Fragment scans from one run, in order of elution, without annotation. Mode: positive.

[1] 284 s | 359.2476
359.247	100
317.198	17
357.121	11
105.041	7
173.111	7
95.056	6
117.044	6
290.272	5
133.077	4
135.056	3
228.085	3

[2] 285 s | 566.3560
530.379	100
444.304	41
531.382	34
532.395	22
528.363	12
445.308	10
566.356	9
446.319	6
210.129	6
529.369	4
533.397	4

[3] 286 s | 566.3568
530.380	100
444.304	44
531.383	31
445.308	12
532.392	12
566.358	7
210.129	7
528.367	5
528.396	5
446.317	5

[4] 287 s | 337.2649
179.123	100
151.090	47
277.204	45
93.041	32
161.112	28
135.092	27
163.090	26
107.058	25
95.056	23
133.077	20
121.076	20
105.042	19
81.038	18
109.074	17
119.060	16
99.052	15
256.251	14
91.024	14
147.093	13
149.109	12
180.127	11
79.022	11
189.108	11
153.104	10
95.019	9
137.074	9
67.020	8
97.036	8
157.078	8
163.126	7
159.096	7
175.129	6
83.053	6
221.135	6
107.022	6
141.067	6

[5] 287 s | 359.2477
359.247	100
317.198	19
318.199	5
357.118	3
95.054	2
105.041	2
133.077	1
129.045	1
135.094	1
131.059	1
91.024	1
117.045	1
290.279	1
121.073	1
185.111	1
328.110	1
93.043	1
159.092	1

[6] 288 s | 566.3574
530.379	100
444.304	42
531.383	34
532.393	22
445.308	12
446.317	8
566.356	8
528.397	7
210.129	6
533.397	5

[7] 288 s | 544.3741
170.133	100
153.105	98
512.370	58
526.362	38
490.388	33
303.222	28
275.225	27
84.049	25
321.231	20
528.366	19
109.074	16
155.047	14
420.341	14
357.213	13
458.301	13
123.091	13
293.237	13
456.320	12
491.386	12
426.291	12
223.189	12
542.566	11
139.051	10
165.142	10
145.078	10
527.366	10
320.245	9
472.375	9
135.093	9
171.139	9
359.208	9
154.107	8
95.055	8
460.381	8
181.101	8
111.054	8

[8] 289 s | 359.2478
359.247	100
317.198	22
318.200	5
173.114	1
109.075	1
268.281	1
83.054	1
171.098	1
231.102	1
357.117	1
185.111	1
143.063	1
209.060	1

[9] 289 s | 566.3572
530.379	100
444.304	45
531.383	33
532.392	14
445.307	13
528.399	9
292.140	8
210.130	8
566.357	7
446.316	5

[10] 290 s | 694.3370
359.248	100
694.335	37
360.252	22
389.186	19
328.121	13
390.190	5

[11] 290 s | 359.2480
359.247	100
317.199	21
318.202	3

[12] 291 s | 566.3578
530.380	100
528.400	59
444.304	44
532.394	35
531.383	32
292.141	24
529.403	20
442.324	19
445.306	14
446.319	13
566.356	9
210.130	9
533.400	8
443.328	6
206.060	5

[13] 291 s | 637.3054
581.242	100
525.179	37
582.245	34
393.081	34
337.015	29
637.305	28
526.182	12
147.094	8
469.112	7
583.247	7
394.084	6
239.033	5

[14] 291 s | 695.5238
359.248	100
360.251	28
389.187	21
328.121	14
659.287	14
581.243	12
637.305	8
390.190	5

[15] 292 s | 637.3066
581.242	100
525.179	42
393.080	39
337.015	34
582.245	33
637.305	28
526.181	12
147.094	8
469.114	8
394.083	7
583.248	6
239.032	5

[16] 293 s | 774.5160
459.290	100
491.283	62
249.120	42
460.295	32
504.291	31
458.285	27
217.128	24
278.124	23
492.285	20
181.052	20
415.299	17
160.052	17
447.292	17
728.509	17
361.228	15
444.267	14
488.296	13
506.304	13
149.059	12
630.434	12
505.295	12
218.134	11
176.084	10
476.294	9
530.339	9
774.507	8
431.292	8
461.299	8
344.210	8
463.289	7
359.241	7
317.234	7
438.259	7
193.053	6
305.195	6
161.060	6

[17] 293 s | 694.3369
359.248	100
694.336	21
360.250	19
581.242	11
389.187	9
637.303	8
328.123	7

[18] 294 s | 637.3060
581.242	100
525.179	40
393.080	39
337.015	37
582.245	36
637.307	30
526.181	11
147.094	10
469.113	9
583.248	7
394.085	6
239.032	5
338.020	5

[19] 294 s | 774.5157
459.291	100
491.282	71
249.119	49
504.290	44
460.296	42
278.124	32
217.127	28
492.285	23
160.052	23
458.283	23
415.300	21
444.267	19
447.290	17
361.228	16
181.051	14
728.508	14
630.438	13
488.296	12
506.303	12
218.133	12
505.294	11
476.296	11
149.059	10
530.342	10
774.513	10
176.085	10
162.068	9
262.129	9
344.212	9
359.245	8
431.294	8
461.299	8
317.235	8
193.052	7
250.123	7
602.401	7

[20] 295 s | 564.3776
528.400	100
442.324	40
529.402	40
292.141	18
443.325	12
530.404	8
210.130	5

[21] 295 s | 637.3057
581.242	100
525.179	48
337.016	47
393.080	45
582.245	38
637.306	28
526.182	14
469.114	13
147.095	10
394.084	8
239.032	8
583.248	7
469.230	6
338.020	5

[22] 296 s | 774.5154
459.291	100
491.282	69
249.120	39
460.295	39
504.291	36
278.124	35
217.127	29
160.052	23
415.302	22
458.284	21
444.267	19
492.287	18
361.228	18
181.053	15
447.291	14
488.293	13
476.293	13
505.294	13
218.134	12
149.058	11
728.509	10
506.305	10
630.434	10
774.516	10
602.403	10
317.235	9
530.344	9
176.085	9
404.236	9
431.294	8
461.299	8
262.127	8
162.067	8
161.059	8
344.211	7
193.054	7

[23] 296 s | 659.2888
659.289	100
657.332	33
656.338	29
389.188	18
105.041	13
657.415	12
294.136	12
656.422	8
656.469	8
117.043	7
210.130	7
655.661	7
363.276	7
542.374	7
656.626	6
638.365	6
181.082	6
131.061	5
359.249	5
594.315	5
119.062	5
339.277	5
390.192	4
319.151	4
340.280	4
203.129	4
543.380	4
657.546	4
293.243	4
496.377	4
153.106	4
131.023	4
81.039	4
135.094	4
151.089	4
161.075	4

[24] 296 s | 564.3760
528.400	100
529.403	33
442.324	31
292.141	11
443.331	9
530.408	6

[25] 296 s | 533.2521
533.253	100
496.373	48
515.242	47
516.246	19
497.378	16
505.253	6
498.361	5
517.313	5
474.236	4
500.219	4
530.411	4
531.370	4
517.246	4
379.168	3
165.071	3
383.247	3
117.044	3
119.058	3
499.355	2
461.263	2
494.356	2
501.215	2
341.114	2

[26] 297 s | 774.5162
459.291	100
491.282	81
504.289	50
249.120	38
278.123	38
460.296	37
217.127	32
415.300	27
444.268	23
458.284	23
361.231	21
160.052	21
492.286	18
181.053	16
728.509	15
218.134	15
505.294	13
447.291	13
176.085	13
488.296	13
602.401	12
476.293	12
262.129	11
149.058	11
530.341	10
774.512	10
506.304	10
317.236	10
344.213	9
193.053	9
136.012	9
431.295	9
206.099	9
304.177	8
603.406	8
161.059	8

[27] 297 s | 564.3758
528.399	100
529.403	36
442.324	34
442.292	17
210.128	16
292.141	14
443.326	11
530.400	5

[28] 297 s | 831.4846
156.080	100
831.482	48
182.098	46
243.155	35
128.082	33
100.083	27
213.143	24
768.435	23
767.933	23
201.105	19
710.406	17
710.905	17
116.043	15
768.938	14
773.946	11
711.400	9
157.082	8
829.503	8
646.855	7
828.417	7
359.247	7
829.040	7
774.449	7
774.957	7
829.446	7
150.070	7
653.879	6
488.291	6
828.481	6
668.875	6
244.160	5
183.101	5
654.382	5
548.357	5
101.087	5
214.146	4

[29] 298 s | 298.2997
298.300	100
228.217	70
229.220	8
102.063	5
88.045	3

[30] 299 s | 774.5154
459.291	100
491.281	60
504.290	52
278.125	43
249.119	39
217.127	35
460.295	33
160.052	21
492.288	20
415.300	20
181.052	20
361.227	19
458.284	19
447.290	18
444.267	18
476.293	14
505.293	13
728.509	13
344.210	12
488.294	12
149.058	12
176.085	12
218.134	11
530.347	10
162.066	10
602.400	10
206.099	10
774.506	9
262.130	8
305.199	8
506.304	8
463.285	8
136.011	8
386.262	8
304.179	8
161.059	7

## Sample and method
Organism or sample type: Moorena bouillonii
Acquired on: impact HD
Study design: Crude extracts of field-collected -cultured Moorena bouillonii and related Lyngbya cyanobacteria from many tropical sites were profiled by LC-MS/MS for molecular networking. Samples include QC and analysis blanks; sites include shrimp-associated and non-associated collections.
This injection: extract: dichloromethane-methanol (2:1); shrimp association: nonshrimp; material: cyanobacterial biomass; latitude and longitude as deposited: 13.45 N, 144.66 E; setting: Guam
Study: Moorena bouillonii extracts
Keywords: Cyanobacterium, Moorena bouillonii
